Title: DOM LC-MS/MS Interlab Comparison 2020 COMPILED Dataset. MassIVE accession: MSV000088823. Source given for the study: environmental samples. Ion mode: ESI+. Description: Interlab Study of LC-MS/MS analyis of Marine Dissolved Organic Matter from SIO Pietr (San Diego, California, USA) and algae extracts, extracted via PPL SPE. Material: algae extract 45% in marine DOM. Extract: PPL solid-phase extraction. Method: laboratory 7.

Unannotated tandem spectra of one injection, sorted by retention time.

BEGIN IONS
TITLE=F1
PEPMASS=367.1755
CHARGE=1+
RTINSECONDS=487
215.107 275
229.122 305
247.132 319
257.118 235
275.128 347
289.143 263
307.154 329
317.138 228
335.150 259
367.173 999
END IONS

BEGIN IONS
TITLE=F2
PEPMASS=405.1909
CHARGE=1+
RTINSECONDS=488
225.128 146
267.138 174
285.149 140
295.133 145
299.128 145
313.144 152
327.159 192
345.170 177
373.125 152
405.189 999
END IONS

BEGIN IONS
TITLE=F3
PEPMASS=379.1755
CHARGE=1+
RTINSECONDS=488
120.081 297
165.053 212
227.107 245
241.123 233
259.132 258
287.128 250
301.143 248
319.154 222
347.148 263
379.172 999
END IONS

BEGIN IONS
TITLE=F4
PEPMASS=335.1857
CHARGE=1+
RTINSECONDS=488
70.066 408
187.112 345
215.107 516
229.122 350
243.102 364
257.117 329
275.128 458
303.123 374
303.159 502
335.184 999
END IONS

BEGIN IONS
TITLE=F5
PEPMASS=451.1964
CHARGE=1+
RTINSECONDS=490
253.124 104
271.133 102
299.128 99
313.143 135
341.138 97
359.149 115
373.165 97
391.177 102
419.170 127
451.201 999
END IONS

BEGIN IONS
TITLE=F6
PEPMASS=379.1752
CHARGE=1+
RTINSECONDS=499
199.112 204
227.106 256
241.122 292
245.117 216
259.132 325
287.128 307
301.143 367
319.154 248
347.148 271
379.171 999
END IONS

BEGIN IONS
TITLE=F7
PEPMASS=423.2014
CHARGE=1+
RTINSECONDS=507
109.065 686
229.122 705
271.099 705
271.133 729
285.148 999
313.143 944
331.155 987
345.170 959
373.165 661
391.181 982
END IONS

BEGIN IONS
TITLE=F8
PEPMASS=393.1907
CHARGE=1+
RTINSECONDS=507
241.122 249
255.138 232
273.148 197
283.132 239
287.128 196
301.143 277
315.159 256
333.169 210
361.166 233
393.189 999
END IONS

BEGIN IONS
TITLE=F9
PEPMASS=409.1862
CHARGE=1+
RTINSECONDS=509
215.107 195
229.123 230
257.117 214
271.133 211
299.128 249
317.139 256
331.153 219
349.163 194
377.159 267
409.183 999
END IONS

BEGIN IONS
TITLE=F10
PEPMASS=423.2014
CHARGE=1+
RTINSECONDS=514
107.086 746
253.123 935
271.133 783
285.112 861
285.148 999
313.143 995
331.153 926
345.169 998
373.165 784
391.178 935
END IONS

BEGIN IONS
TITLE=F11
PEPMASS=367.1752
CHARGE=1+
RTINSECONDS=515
187.112 223
215.107 282
229.123 332
233.116 237
247.132 229
257.118 249
275.128 336
289.144 291
307.155 239
367.171 999
END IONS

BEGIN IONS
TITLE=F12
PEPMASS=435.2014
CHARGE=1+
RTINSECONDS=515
241.122 100
283.133 125
289.293 115
297.149 123
325.143 102
343.154 120
357.169 101
375.184 115
403.177 144
435.199 999
END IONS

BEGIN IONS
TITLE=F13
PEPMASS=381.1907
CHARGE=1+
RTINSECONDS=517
229.086 410
229.123 527
243.102 410
243.139 460
271.133 518
289.144 548
317.138 439
321.171 422
349.164 610
381.189 999
END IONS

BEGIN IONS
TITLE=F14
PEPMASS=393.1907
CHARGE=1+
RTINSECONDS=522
213.127 201
241.122 208
255.138 284
273.148 203
283.133 213
301.143 317
315.159 321
333.170 209
361.164 320
393.189 999
END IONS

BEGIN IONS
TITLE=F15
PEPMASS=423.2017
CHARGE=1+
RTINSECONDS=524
253.123 230
271.133 220
285.148 247
299.128 248
313.143 340
331.154 298
345.170 260
359.149 241
391.177 275
423.205 999
END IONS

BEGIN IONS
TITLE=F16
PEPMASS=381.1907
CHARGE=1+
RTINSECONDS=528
173.059 349
205.086 366
215.107 359
229.122 366
243.138 417
271.132 380
289.143 496
303.159 357
349.164 459
381.188 999
END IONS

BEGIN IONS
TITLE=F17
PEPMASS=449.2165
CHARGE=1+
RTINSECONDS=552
81.070 84
107.086 90
119.086 80
283.133 80
311.163 85
339.159 80
357.169 119
371.187 87
417.192 130
449.221 999
END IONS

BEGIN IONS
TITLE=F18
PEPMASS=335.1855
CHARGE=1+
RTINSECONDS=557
201.127 155
215.107 177
215.143 165
243.138 177
257.153 186
275.128 145
275.164 209
285.148 153
303.159 299
335.183 999
END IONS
